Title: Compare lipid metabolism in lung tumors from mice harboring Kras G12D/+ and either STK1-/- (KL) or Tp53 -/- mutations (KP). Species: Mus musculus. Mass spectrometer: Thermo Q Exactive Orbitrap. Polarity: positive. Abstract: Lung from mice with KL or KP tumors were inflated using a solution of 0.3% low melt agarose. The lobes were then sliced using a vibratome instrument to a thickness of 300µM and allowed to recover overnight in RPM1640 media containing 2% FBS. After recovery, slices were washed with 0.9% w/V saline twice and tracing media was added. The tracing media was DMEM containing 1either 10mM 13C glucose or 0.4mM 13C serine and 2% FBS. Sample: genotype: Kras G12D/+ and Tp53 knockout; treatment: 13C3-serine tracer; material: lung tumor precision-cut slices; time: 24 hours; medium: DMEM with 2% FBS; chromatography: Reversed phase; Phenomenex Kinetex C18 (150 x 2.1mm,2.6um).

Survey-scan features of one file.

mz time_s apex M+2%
871.707 966 9.3e5 -
799.682 966 8.6e5 -
832.716 966 6.7e5 -
668.683 967 2.6e6 -
1499.994 967 1.8e6 -
891.798 967 1.1e6 -
1478.012 968 2.7e6 -
871.747 968 2.6e6 -
1684.464 968 1.2e6 -
900.769 968 1.1e6 -
666.676 968 3.7e6 -
878.781 968 2.6e6 -
1679.508 968 1.3e6 -
551.504 969 4.0e6 -
576.507 969 2.7e6 -
860.770 969 8.4e5 -
875.702 969 8.3e5 -
727.566 969 5.5e6 15
744.593 969 5.3e6 19
869.700 969 4.7e6 -
855.732 969 3.6e6 -
852.783 969 3.1e6 -
890.793 969 2.0e6 -
913.854 969 1.4e6 -
910.843 969 1.3e6 -
1685.466 969 1.3e6 -
1006.862 969 1.2e6 -
995.331 969 8.5e5 -
749.548 969 7.2e5 -
896.756 970 2.8e6 -
914.856 970 1.5e6 -
946.769 970 9.2e5 -
1734.557 970 8.1e5 -
699.596 970 1.9e6 -
1762.509 970 7.0e5 -
575.504 971 7.0e6 -
870.703 971 2.9e6 -
889.669 971 1.2e6 -
873.694 971 4.5e6 -
810.755 972 2.3e6 -
716.619 972 1.1e6 -
996.330 972 7.1e5 -
909.840 972 2.8e6 -
935.823 972 1.2e6 -
994.330 972 9.5e5 -
837.736 972 8.9e5 -
962.836 972 7.5e5 -
1736.566 972 6.7e5 -
917.867 973 1.6e6 -
836.735 973 9.9e5 -
963.779 973 8.9e5 -
576.571 973 1.3e6 -
911.846 974 9.0e5 -
871.766 975 3.4e6 -
915.860 975 1.6e6 -
836.771 975 8.6e5 -
958.822 975 5.4e6 33
831.727 975 1.5e6 -
888.767 975 1.0e6 -
983.827 975 8.2e5 -
1531.395 975 7.1e5 -
933.731 976 7.1e5 -
919.874 977 1.0e6 -
642.655 977 7.6e5 -
700.658 977 3.8e6 18
830.724 977 2.3e6 -
982.823 977 1.1e6 -
1042.787 977 7.8e5 -
623.653 979 6.9e5 -
1445.023 979 1.6e6 -
570.525 979 1.3e6 -
622.650 979 1.0e6 -
1043.789 980 7.5e5 -
1449.978 980 9.8e5 -
553.498 980 7.8e5 -
563.540 981 2.5e6 -
1427.997 981 1.5e6 -
704.692 981 1.4e6 -
1013.700 981 1.4e6 -
912.790 981 1.4e6 -
944.840 981 9.0e5 -
686.681 981 1.1e6 -
1052.864 981 7.3e5 -
997.726 982 6.0e6 25
923.710 982 5.3e6 -
913.824 982 9.6e5 -
881.742 982 1.4e6 -
925.716 982 1.3e6 -
1429.000 982 1.1e6 -
936.766 982 7.8e5 -
959.877 982 6.6e5 -
921.764 983 4.0e6 -
863.747 983 2.0e6 -
939.684 983 1.3e6 -
960.799 983 1.2e6 -
955.763 984 9.1e5 -
910.783 984 6.1e6 -
928.797 984 1.2e6 -
564.544 984 1.1e6 -
970.735 984 7.4e5 -
916.773 984 6.9e5 -
904.745 985 7.6e6 -
911.817 985 6.3e6 -
874.727 985 5.5e6 -
998.818 985 3.6e6 -
924.713 985 3.4e6 -
953.757 985 3.2e6 -
909.859 985 3.2e6 -
684.614 985 2.5e6 -
892.785 985 9.7e5 -
940.688 985 9.5e5 -
746.666 985 8.2e5 -
912.850 985 7.8e5 -
850.698 985 2.6e6 -
947.710 985 1.6e6 35
876.734 985 1.2e6 -
996.783 985 1.2e6 -
842.768 985 1.1e6 -
1051.915 986 8.2e5 -
915.768 986 8.0e5 -
861.802 986 4.6e6 19
941.807 986 1.5e6 -
589.517 986 1.1e6 -
911.865 986 1.0e6 -
585.525 986 7.3e5 -
865.669 987 1.4e6 -
891.781 987 1.3e6 -
945.766 987 1.2e6 -
924.750 987 1.2e6 -
841.766 988 1.7e6 -
851.701 988 1.1e6 -
921.721 988 7.6e5 -
910.863 988 1.9e6 -
827.713 988 7.2e5 -
969.733 989 7.2e5 -
601.519 989 6.6e6 -
1454.013 989 3.9e6 46
875.731 989 2.9e6 -
537.524 989 2.7e6 -
954.760 989 2.4e6 -
1471.039 990 4.5e6 -
1475.994 990 2.2e6 -
958.792 990 1.3e6 -
908.777 990 4.1e6 -
913.762 990 3.3e6 -
920.720 990 2.3e6 -
926.757 990 1.7e6 -
947.849 990 7.9e5 -
929.800 990 7.5e5 -
923.746 991 1.9e6 -
919.834 991 7.0e5 -
849.695 991 4.5e6 -
1476.998 991 1.9e6 25
864.750 991 1.3e6 -
866.672 991 7.7e5 -
881.762 991 7.3e5 -
912.765 991 7.3e5 -
806.724 992 6.2e6 19
911.787 992 3.3e6 -
862.751 992 1.8e6 -
538.528 992 1.1e6 -
907.773 992 7.5e6 -
919.716 992 2.9e6 -
914.765 992 2.1e6 -
940.808 992 1.2e6 -
936.841 992 6.8e5 -
865.805 993 4.6e6 -
869.818 993 1.7e6 -
1000.824 993 1.0e6 -
523.472 993 9.5e5 -
923.772 993 7.7e5 -
870.791 993 7.2e5 -
929.735 994 7.0e5 -
864.802 995 8.0e6 -
1128.317 995 5.1e6 102
977.757 995 2.5e6 -
773.663 995 1.6e6 -
909.780 995 1.4e6 -
918.830 995 1.3e6 -
635.598 995 9.3e5 -
752.640 995 8.3e5 -
670.635 995 8.1e5 -
927.761 995 9.3e5 -
868.815 997 5.1e6 -
529.498 997 2.7e6 -
546.525 997 2.2e6 -
917.828 998 2.1e6 -
901.747 998 1.3e6 -
967.820 998 7.1e5 -
979.764 999 8.2e5 -
922.766 1000 1.5e6 -
675.605 1000 8.1e5 -
916.827 1000 6.6e5 -
900.743 1001 2.2e6 -
809.491 1001 1.5e6 -
751.636 1001 1.5e6 -
1028.865 1001 1.0e6 -
712.603 1002 9.6e5 -
594.590 1002 6.7e5 -
611.598 1002 1.2e6 -
